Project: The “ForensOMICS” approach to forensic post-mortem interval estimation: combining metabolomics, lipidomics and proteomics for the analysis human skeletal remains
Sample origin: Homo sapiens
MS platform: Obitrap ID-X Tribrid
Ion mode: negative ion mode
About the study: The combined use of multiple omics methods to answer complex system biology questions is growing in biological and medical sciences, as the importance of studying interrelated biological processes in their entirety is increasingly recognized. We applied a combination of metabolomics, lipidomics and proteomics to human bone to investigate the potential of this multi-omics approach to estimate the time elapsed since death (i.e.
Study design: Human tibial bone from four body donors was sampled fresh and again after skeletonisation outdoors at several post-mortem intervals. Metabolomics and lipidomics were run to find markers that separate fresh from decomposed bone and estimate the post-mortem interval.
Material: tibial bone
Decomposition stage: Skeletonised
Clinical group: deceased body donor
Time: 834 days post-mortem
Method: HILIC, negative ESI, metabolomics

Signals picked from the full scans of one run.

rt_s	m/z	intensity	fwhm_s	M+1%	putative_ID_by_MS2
381	707.544	4.3e6	6	48
381	867.526	3.0e5	5	59
381	821.535	2.7e5	5	54	C44H76F3O10-
381	631.467	2.5e5	6	40
381	753.548	1.0e6	5	49
381	743.521	7.6e5	5	49
382	770.539	4.2e5	5	-
382	607.455	3.1e5	5	41	C36H63O7-
382	906.612	2.6e5	6	59	C47H88NO15-
383	638.465	3.6e5	6	43
383	665.482	2.4e5	12	44
384	716.481	4.3e5	7	47	C38H67N3NaO8-
384	648.493	4.9e6	8	42	C37H66N3O6-
385	831.618	3.9e5	7	61
385	1173.756	3.5e5	5	79
386	815.550	1.4e6	7	48
386	883.537	4.8e5	7	52
386	630.483	3.8e5	6	36
386	1051.734	2.8e5	5	56
387	747.563	1.1e7	6	47
387	951.524	2.2e5	7	48
387	725.519	2.1e5	5	48
387	606.472	1.7e6	11	41	C36H64NO6-
388	737.535	2.1e5	6	51
389	589.445	6.6e5	6	39
389	908.628	2.4e5	7	47
390	1175.771	4.0e5	6	79
390	819.619	3.0e7	7	52
390	887.605	1.4e6	8	51
390	773.611	1.0e6	6	56
390	858.629	1.0e6	7	57
390	664.477	3.8e5	6	-
390	863.644	3.4e5	7	50
391	809.591	5.9e6	8	54
391	836.608	1.8e6	8	49
391	849.546	2.2e5	6	55
392	933.595	1.8e6	8	68
392	793.603	3.8e6	6	50
393	469.266	2.6e5	6	42
393	783.575	9.5e5	7	49
